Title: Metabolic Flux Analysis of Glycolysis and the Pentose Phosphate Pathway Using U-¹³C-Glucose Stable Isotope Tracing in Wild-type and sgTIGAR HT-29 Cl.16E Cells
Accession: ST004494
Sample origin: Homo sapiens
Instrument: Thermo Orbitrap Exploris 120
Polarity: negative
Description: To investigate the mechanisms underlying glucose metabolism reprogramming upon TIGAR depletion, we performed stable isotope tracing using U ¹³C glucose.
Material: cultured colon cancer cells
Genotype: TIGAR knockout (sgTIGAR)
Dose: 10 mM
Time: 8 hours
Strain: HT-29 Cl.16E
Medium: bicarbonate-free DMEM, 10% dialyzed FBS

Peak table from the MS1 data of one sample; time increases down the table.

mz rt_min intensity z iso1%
85.004 0.03 2.8e5 - -
160.842 0.06 2.0e5 - -
134.047 0.07 1.9e5 - -
232.975 0.07 4.4e5 - -
187.861 0.07 2.0e5 - -
160.842 0.08 2.6e5 - -
162.839 0.08 2.4e5 - -
187.861 0.08 2.6e5 - -
119.947 0.10 4.7e5 - -
143.991 0.12 3.9e5 - -
85.004 0.13 3.1e5 - -
143.991 0.14 3.5e5 - -
143.991 0.17 3.8e5 - -
168.989 0.17 5.2e5 - -
134.047 0.17 1.8e5 - -
85.004 0.18 3.2e5 - -
134.047 0.19 1.8e5 - -
119.947 0.21 4.8e5 - -
168.989 0.22 4.8e5 - -
143.991 0.22 3.7e5 - -
168.989 0.25 5.4e5 - -
119.947 0.26 4.5e5 - -
143.991 0.33 3.8e5 - -
666.060 0.33 5.4e5 1 53
915.599 0.34 1.3e6 1 63
564.344 0.34 1.1e6 1 34
555.384 0.34 4.5e5 - -
773.588 0.34 3.6e5 1 60
711.447 0.34 2.7e5 - -
205.160 0.34 1.7e6 - -
425.306 0.34 1.6e6 1 29
567.286 0.34 1.2e6 - -
661.439 0.34 1.1e6 1 43
555.286 0.34 1.1e6 1 38
585.329 0.34 1.0e6 1 43
623.065 0.34 9.1e5 1 40
149.010 0.34 8.5e5 - -
611.063 0.34 4.8e5 1 44
402.991 0.34 4.8e5 - -
988.917 0.34 4.3e5 - -
438.949 0.34 3.7e5 - -
659.166 0.34 3.6e5 - -
447.120 0.34 3.4e5 - -
534.263 0.34 3.4e5 - -
723.178 0.34 3.3e5 - -
293.175 0.34 3.3e5 - -
243.899 0.34 3.3e5 - -
436.952 0.34 3.1e5 - -
595.153 0.34 3.1e5 - -
627.058 0.34 2.9e5 - -
351.233 0.34 2.4e5 - -
467.006 0.34 2.3e5 - -
220.147 0.34 2.2e5 - -
978.594 0.34 2.2e5 - -
580.339 0.34 2.0e5 - -
461.364 0.34 1.8e5 - -
166.040 0.34 1.8e5 - -
240.063 0.34 1.8e5 - -
165.041 0.35 1.4e6 - -
656.947 0.35 8.7e5 - -
822.932 0.35 7.8e5 - -
463.012 0.35 5.7e5 - -
313.078 0.35 5.7e5 - -
628.036 0.35 5.6e5 - -
626.039 0.35 5.1e5 - -
203.082 0.35 4.3e5 - -
404.988 0.35 3.3e5 - -
498.970 0.35 2.6e5 - -
496.973 0.35 2.0e5 - -
463.380 0.35 1.9e5 - -
84.991 0.35 1.8e5 - -
570.260 0.35 1.8e6 1 39
449.135 0.35 1.6e6 1 30
91.022 0.35 1.6e6 - -
862.445 0.35 1.4e6 1 54
242.176 0.35 1.3e6 1 16
558.260 0.35 1.2e6 1 39
375.185 0.35 8.3e5 - -
186.114 0.35 8.3e5 - -
447.064 0.35 8.2e5 - -
157.123 0.35 7.1e5 - -
626.511 0.35 4.6e5 - -
518.967 0.35 3.8e5 - -
479.374 0.35 3.8e5 - -
395.262 0.35 3.2e5 - -
291.091 0.35 2.9e5 - -
653.405 0.35 2.5e5 - -
547.319 0.35 2.4e5 - -
358.153 0.35 2.4e5 - -
691.398 0.35 2.3e5 - -
121.321 0.35 2.2e5 - -
462.205 0.35 1.8e5 - -
373.045 0.35 1.8e6 - -
359.165 0.35 1.3e6 1 20
434.266 0.35 1.2e6 1 28
402.135 0.35 9.7e5 1 31
225.008 0.35 9.7e5 - -
865.502 0.35 9.3e5 1 65
413.197 0.35 7.1e5 - -
410.221 0.35 7.0e5 - -
